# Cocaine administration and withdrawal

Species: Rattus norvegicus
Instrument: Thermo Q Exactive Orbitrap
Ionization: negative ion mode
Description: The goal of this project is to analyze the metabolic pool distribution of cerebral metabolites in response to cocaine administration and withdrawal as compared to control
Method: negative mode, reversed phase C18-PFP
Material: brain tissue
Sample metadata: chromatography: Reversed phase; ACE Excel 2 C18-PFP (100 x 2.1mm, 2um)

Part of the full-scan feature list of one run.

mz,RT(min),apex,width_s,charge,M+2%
712.9,2.22,4.1e4,2,1,12
416.1,2.23,4.3e4,2,1,-
414.1,2.25,4.0e4,2,1,-
249.1,2.26,2.4e5,2,1,2
499.0,2.26,7.3e4,2,1,6
176.1,2.27,4.5e4,3,1,5
423.2,2.29,4.5e4,2,1,17
194.1,2.29,3.0e5,2,1,1
122.0,2.36,5.3e4,2,1,-
389.2,2.38,1.4e5,2,1,7
269.2,2.40,3.9e4,2,1,10
231.1,2.43,5.7e4,2,1,-
380.1,2.50,4.4e4,2,1,8
309.1,2.57,7.2e4,2,1,8
225.2,2.57,5.0e4,24,1,-
414.2,2.60,1.5e5,3,1,7
389.2,2.63,9.4e5,2,1,8
194.1,2.63,1.1e5,2,1,-
801.1,2.63,5.6e4,2,1,-
446.1,2.72,2.1e5,2,1,8
422.1,2.72,5.0e4,7,-,-
414.1,2.72,1.1e6,2,1,4
828.8,2.72,2.4e5,2,1,11
187.0,2.73,1.3e5,2,1,6
335.2,2.74,5.7e4,2,1,9
400.2,2.76,9.3e4,2,1,8
337.2,2.87,9.7e4,2,1,8
336.1,2.88,6.1e4,2,-,-
200.0,2.89,1.2e6,2,1,1
818.9,2.89,7.0e4,3,1,-
421.2,2.89,6.5e4,3,-,-
330.1,2.89,5.5e4,2,1,-
822.9,2.89,5.0e4,2,1,29
618.2,2.89,4.1e4,2,1,-
198.1,2.89,3.9e6,2,1,-
396.9,2.89,1.0e6,2,1,-
398.9,2.89,5.7e5,2,1,25
471.2,2.89,2.3e5,2,1,9
419.1,2.89,1.3e5,2,1,-
821.0,2.89,1.0e5,2,1,-
